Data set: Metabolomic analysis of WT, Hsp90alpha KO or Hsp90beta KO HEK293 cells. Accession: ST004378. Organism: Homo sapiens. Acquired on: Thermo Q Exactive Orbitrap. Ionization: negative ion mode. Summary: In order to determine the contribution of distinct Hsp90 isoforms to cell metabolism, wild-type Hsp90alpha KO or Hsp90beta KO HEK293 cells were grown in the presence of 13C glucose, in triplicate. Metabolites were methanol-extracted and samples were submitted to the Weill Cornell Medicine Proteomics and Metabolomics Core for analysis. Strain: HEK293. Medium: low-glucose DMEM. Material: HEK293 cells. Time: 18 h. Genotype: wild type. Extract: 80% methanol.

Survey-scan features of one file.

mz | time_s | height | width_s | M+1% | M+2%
171.030 | 977 | 3.5e4 | 53 | - | -
166.054 | 977 | 3.1e4 | 68 | - | -
154.928 | 980 | 1.8e5 | 115 | - | -
114.936 | 980 | 3.1e4 | 102 | - | -
148.040 | 981 | 3.2e4 | 158 | - | -
181.947 | 983 | 6.0e4 | 60 | - | -
166.994 | 983 | 3.3e4 | 151 | - | -
254.959 | 984 | 4.8e4 | 79 | - | -
358.988 | 984 | 4.2e4 | 34 | - | -
238.910 | 984 | 3.9e4 | 57 | - | -
131.046 | 984 | 3.0e4 | 38 | - | -
236.931 | 985 | 4.9e4 | 57 | - | -
352.968 | 985 | 3.8e4 | 35 | - | -
434.851 | 985 | 3.6e4 | 60 | - | -
240.970 | 985 | 3.4e4 | 70 | - | -
250.948 | 986 | 6.7e4 | 63 | - | -
228.205 | 986 | 3.1e4 | 86 | - | -
432.862 | 986 | 3.1e4 | 52 | - | -
328.925 | 988 | 5.6e4 | 65 | - | -
174.992 | 990 | 6.0e4 | 111 | - | -
328.059 | 990 | 4.2e4 | 120 | - | -
236.016 | 992 | 1.7e5 | 17 | - | -
495.021 | 992 | 6.8e4 | 17 | - | -
473.039 | 993 | 1.8e5 | 16 | 14 | -
238.524 | 994 | 6.6e4 | 13 | - | -
478.055 | 996 | 6.4e4 | 16 | - | -
119.031 | 996 | 3.9e4 | 18 | - | -
394.906 | 997 | 4.9e4 | 52 | - | -
200.955 | 998 | 4.2e4 | 53 | - | -
446.964 | 998 | 3.1e4 | 14 | - | -
118.970 | 1002 | 5.0e4 | 44 | - | -
380.935 | 1002 | 4.2e4 | 46 | - | -
274.887 | 1002 | 3.8e4 | 69 | - | -
142.996 | 1002 | 3.6e4 | 43 | - | -
374.961 | 1002 | 3.0e4 | 12 | - | -
282.958 | 1003 | 1.9e5 | 43 | - | -
305.023 | 1003 | 7.1e4 | 39 | - | -
119.025 | 1003 | 3.6e4 | 107 | - | -
117.929 | 1005 | 2.2e5 | 64 | - | -
298.932 | 1005 | 1.5e5 | 58 | - | -
114.934 | 1005 | 1.1e5 | 66 | - | -
143.991 | 1005 | 5.0e4 | 38 | - | -
204.971 | 1005 | 4.5e4 | 34 | - | -
156.912 | 1005 | 4.5e4 | 9 | - | -
134.895 | 1006 | 2.5e5 | 67 | - | -
246.981 | 1006 | 8.6e4 | 39 | - | -
118.927 | 1006 | 5.6e4 | 63 | - | -
320.913 | 1006 | 5.5e4 | 40 | - | -
192.911 | 1006 | 3.9e4 | 27 | - | -
299.006 | 1007 | 6.7e4 | 44 | - | -
258.913 | 1007 | 4.7e4 | 44 | - | -
260.976 | 1009 | 3.3e5 | 53 | - | -
364.961 | 1009 | 8.8e4 | 32 | - | -
164.957 | 1009 | 5.7e4 | 48 | - | -
236.887 | 1009 | 5.5e4 | 26 | - | -
143.021 | 1009 | 4.7e4 | 100 | - | -
322.973 | 1009 | 3.5e4 | 52 | - | -
358.940 | 1009 | 3.1e4 | 56 | - | -
342.979 | 1010 | 4.0e4 | 44 | - | -
202.026 | 1010 | 3.3e4 | 50 | - | -
198.932 | 1010 | 3.2e4 | 26 | - | -
381.009 | 1010 | 3.0e4 | 27 | - | -
195.906 | 1011 | 9.7e4 | 27 | - | -
130.061 | 1011 | 7.3e4 | 124 | - | -
272.883 | 1011 | 3.9e4 | 27 | - | -
244.985 | 1012 | 3.6e4 | 134 | - | -
154.034 | 1014 | 3.6e4 | 153 | - | -
559.984 | 1015 | 6.6e4 | 23 | - | -
483.986 | 1016 | 9.9e4 | 25 | - | -
80.018 | 1016 | 9.7e4 | 5 | - | -
127.076 | 1016 | 5.5e4 | 295 | - | -
581.965 | 1016 | 4.7e4 | 27 | - | -
138.056 | 1016 | 4.4e4 | 156 | - | -
108.046 | 1016 | 3.9e4 | 174 | - | -
128.018 | 1016 | 3.7e4 | 161 | - | -
448.005 | 1016 | 3.2e4 | 9 | - | -
538.000 | 1018 | 6.8e4 | 21 | - | -
461.990 | 1018 | 4.4e4 | 19 | - | -
152.072 | 1018 | 3.3e4 | 189 | - | -
118.023 | 1018 | 3.3e4 | 73 | - | -
172.106 | 1018 | 3.1e4 | 73 | - | -
424.048 | 1019 | 1.5e5 | 20 | - | -
178.062 | 1019 | 1.3e5 | 302 | - | -
179.046 | 1019 | 8.3e4 | 302 | - | -
426.023 | 1019 | 7.9e4 | 21 | - | -
160.061 | 1019 | 4.9e4 | 258 | - | -
119.039 | 1019 | 4.7e4 | 56 | - | -
220.083 | 1019 | 3.8e4 | 238 | - | -
100.040 | 1019 | 3.5e4 | 169 | - | -
365.014 | 1019 | 3.5e4 | 9 | - | -
199.072 | 1019 | 3.4e4 | 147 | - | -
366.002 | 1019 | 3.4e4 | 14 | - | -
138.025 | 1019 | 3.3e4 | 28 | - | -
90.011 | 1019 | 3.0e4 | 58 | - | -
783.087 | 1020 | 9.0e4 | 15 | - | -
463.979 | 1020 | 8.6e4 | 21 | - | -
126.905 | 1020 | 8.5e4 | 245 | - | -
441.998 | 1020 | 8.4e4 | 18 | - | -
687.081 | 1020 | 7.8e4 | 11 | - | -
139.051 | 1020 | 7.5e4 | 292 | - | -
77.718 | 1020 | 5.9e4 | 10 | - | -
195.041 | 1020 | 3.8e4 | 170 | - | -
167.010 | 1020 | 3.8e4 | 95 | - | -
947.883 | 1020 | 3.6e4 | 12 | - | -
135.020 | 1020 | 3.5e4 | 161 | - | -
203.023 | 1020 | 3.4e4 | 107 | - | -
299.002 | 1020 | 3.2e4 | 9 | - | -
201.077 | 1020 | 3.1e4 | 56 | - | -
126.936 | 1020 | 3.0e4 | 88 | - | -
685.105 | 1021 | 2.3e5 | 14 | 33 | 14
80.018 | 1021 | 1.7e5 | 10 | - | -
761.104 | 1021 | 1.1e5 | 11 | - | -
417.994 | 1021 | 9.9e4 | 11 | - | -
324.076 | 1021 | 9.7e4 | 15 | 31 | -
665.095 | 1021 | 9.4e4 | 10 | - | -
163.025 | 1021 | 7.5e4 | 143 | - | -
172.062 | 1021 | 6.6e4 | 20 | - | -
216.051 | 1021 | 6.4e4 | 15 | - | -
196.061 | 1021 | 6.3e4 | 20 | - | -
781.956 | 1021 | 5.7e4 | 18 | - | -
358.019 | 1021 | 5.5e4 | 16 | - | -
284.041 | 1021 | 4.9e4 | 12 | - | -
984.208 | 1021 | 4.1e4 | 7 | - | -
709.062 | 1021 | 3.9e4 | 12 | - | -
135.895 | 1021 | 3.4e4 | 49 | - | -
110.025 | 1022 | 3.7e5 | 308 | - | -
312.823 | 1022 | 2.7e5 | 259 | - | -
362.031 | 1022 | 1.5e5 | 16 | - | -
440.009 | 1022 | 1.0e5 | 16 | - | -
191.056 | 1022 | 9.3e4 | 301 | - | -
707.088 | 1022 | 8.6e4 | 15 | - | -
805.068 | 1022 | 4.5e4 | 15 | - | -
463.007 | 1022 | 4.4e4 | 18 | - | -
517.964 | 1022 | 3.6e4 | 14 | - | -
211.061 | 1022 | 3.4e4 | 104 | - | -
414.003 | 1022 | 3.3e4 | 15 | - | -
183.066 | 1022 | 3.3e4 | 129 | - | -
557.980 | 1022 | 3.2e4 | 13 | - | -
124.052 | 1022 | 3.0e4 | 77 | - | -
386.008 | 1024 | 5.6e4 | 21 | - | -
120.035 | 1024 | 4.0e4 | 146 | - | -
191.010 | 1024 | 3.5e4 | 11 | - | -
158.090 | 1024 | 3.2e4 | 127 | - | -
498.005 | 1024 | 3.2e4 | 12 | - | -
364.026 | 1025 | 2.7e5 | 21 | 17 | -
87.020 | 1025 | 2.6e5 | 376 | - | -
117.056 | 1025 | 2.0e5 | 312 | - | -
291.027 | 1025 | 1.8e5 | 369 | - | -
130.042 | 1025 | 8.0e4 | 72 | - | -
139.040 | 1025 | 5.5e4 | 253 | - | -
192.078 | 1025 | 4.1e4 | 239 | - | -
189.031 | 1025 | 3.9e4 | 129 | - | -
220.887 | 1025 | 3.4e4 | 124 | - | -
462.004 | 1026 | 2.3e5 | 23 | - | -
446.029 | 1026 | 7.1e4 | 24 | - | -
441.970 | 1026 | 6.7e4 | 20 | - | -
400.003 | 1026 | 5.7e4 | 23 | - | -
505.966 | 1027 | 3.3e4 | 12 | - | -
132.946 | 1027 | 3.0e4 | 28 | - | -
94.030 | 1029 | 8.9e4 | 297 | - | -
136.892 | 1029 | 8.3e4 | 56 | - | -
101.036 | 1029 | 4.4e4 | 262 | - | -
119.031 | 1029 | 4.4e4 | 59 | - | -
239.060 | 1029 | 4.0e4 | 33 | - | -
216.854 | 1030 | 9.5e4 | 13 | - | -
165.067 | 1030 | 6.0e4 | 264 | - | -
213.026 | 1031 | 9.1e4 | 213 | - | -
165.056 | 1033 | 3.3e4 | 131 | - | -
195.906 | 1035 | 8.4e4 | 26 | - | -
135.030 | 1035 | 3.4e4 | 60 | - | -
380.935 | 1036 | 4.6e4 | 19 | - | -
263.035 | 1038 | 1.6e5 | 160 | - | -
154.928 | 1038 | 1.1e5 | 24 | - | -
272.883 | 1038 | 4.0e4 | 22 | - | -
236.887 | 1038 | 3.6e4 | 26 | - | -
192.911 | 1038 | 3.6e4 | 22 | - | -
298.932 | 1039 | 1.3e5 | 23 | - | -
202.026 | 1039 | 3.3e4 | 22 | - | -
192.041 | 1039 | 3.3e4 | 138 | - | -
381.009 | 1039 | 3.1e4 | 21 | - | -
122.025 | 1040 | 2.2e5 | 79 | 14 | -
142.020 | 1042 | 2.2e5 | 86 | - | -
130.042 | 1042 | 6.1e4 | 14 | - | -
314.905 | 1042 | 5.6e4 | 23 | - | -
181.947 | 1042 | 4.6e4 | 21 | - | -
194.989 | 1042 | 3.3e4 | 131 | - | -
364.961 | 1043 | 9.5e4 | 21 | - | -
162.983 | 1043 | 5.9e4 | 113 | - | -
118.970 | 1043 | 5.1e4 | 23 | - | -
219.007 | 1043 | 4.0e4 | 27 | - | -
254.959 | 1043 | 3.8e4 | 26 | - | -
141.011 | 1043 | 3.6e4 | 29 | - | -
240.970 | 1043 | 3.5e4 | 28 | - | -
198.932 | 1043 | 3.3e4 | 22 | - | -
334.969 | 1043 | 3.1e4 | 18 | - | -
402.916 | 1043 | 3.0e4 | 16 | - | -
137.004 | 1044 | 1.8e5 | 109 | - | -
305.023 | 1044 | 9.1e4 | 21 | - | -
112.937 | 1044 | 6.1e4 | 14 | - | -
156.925 | 1044 | 4.0e4 | 24 | - | -
